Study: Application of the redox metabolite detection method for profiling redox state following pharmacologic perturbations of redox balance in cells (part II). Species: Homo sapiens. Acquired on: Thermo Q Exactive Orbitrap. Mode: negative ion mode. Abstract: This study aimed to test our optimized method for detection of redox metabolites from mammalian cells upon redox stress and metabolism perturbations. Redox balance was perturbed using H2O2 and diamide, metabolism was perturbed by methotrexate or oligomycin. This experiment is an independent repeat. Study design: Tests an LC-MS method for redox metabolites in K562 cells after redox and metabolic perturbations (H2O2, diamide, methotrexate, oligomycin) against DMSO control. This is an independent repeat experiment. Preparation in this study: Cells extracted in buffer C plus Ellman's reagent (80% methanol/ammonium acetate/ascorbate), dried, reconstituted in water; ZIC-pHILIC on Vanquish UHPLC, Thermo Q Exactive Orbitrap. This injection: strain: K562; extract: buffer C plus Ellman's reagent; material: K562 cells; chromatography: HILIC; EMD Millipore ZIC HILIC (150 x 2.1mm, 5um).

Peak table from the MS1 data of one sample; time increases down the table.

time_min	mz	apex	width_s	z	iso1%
10.57	378.013	1.0e5	13	-	-
10.57	544.926	9.7e4	7	-	-
10.57	578.961	8.5e4	22	1	36
10.57	96.965	8.4e4	13	-	-
10.57	489.043	8.2e4	4	-	-
10.57	311.982	7.1e4	15	-	-
10.57	154.981	6.7e4	13	-	-
10.57	601.033	6.6e4	11	-	-
10.57	296.983	5.9e4	4	-	-
10.59	261.028	1.1e5	26	-	-
10.59	448.912	9.4e4	8	-	-
10.59	245.007	6.5e4	8	-	-
10.61	610.803	4.5e5	12	-	-
10.61	174.947	4.1e5	24	-	-
10.61	475.990	2.5e5	17	-	-
10.61	280.036	2.4e5	17	-	-
10.61	103.004	2.2e5	13	-	-
10.61	236.903	1.7e5	9	-	-
10.61	228.028	1.6e5	18	-	-
10.61	152.927	1.5e5	19	-	-
10.61	322.045	1.3e5	13	-	-
10.61	136.963	9.3e4	22	-	-
10.61	219.063	9.2e4	13	-	-
10.61	316.869	8.6e4	11	-	-
10.61	435.034	7.5e4	13	-	-
10.61	116.983	7.3e4	28	-	-
10.61	237.989	6.6e4	5	-	-
10.61	503.959	6.5e4	7	-	-
10.63	343.949	5.8e5	12	1	11
10.64	198.918	3.5e5	24	-	-
10.64	194.955	3.0e5	19	-	-
10.64	194.937	2.8e5	9	-	-
10.64	176.944	2.0e5	9	-	-
10.64	308.005	1.5e5	10	-	-
10.64	241.012	1.1e5	9	-	-
10.64	428.847	1.1e5	8	-	-
10.64	573.968	1.0e5	17	-	-
10.64	294.083	7.8e4	13	-	-
10.64	370.979	6.3e4	7	-	-
10.66	534.805	2.1e5	17	-	-
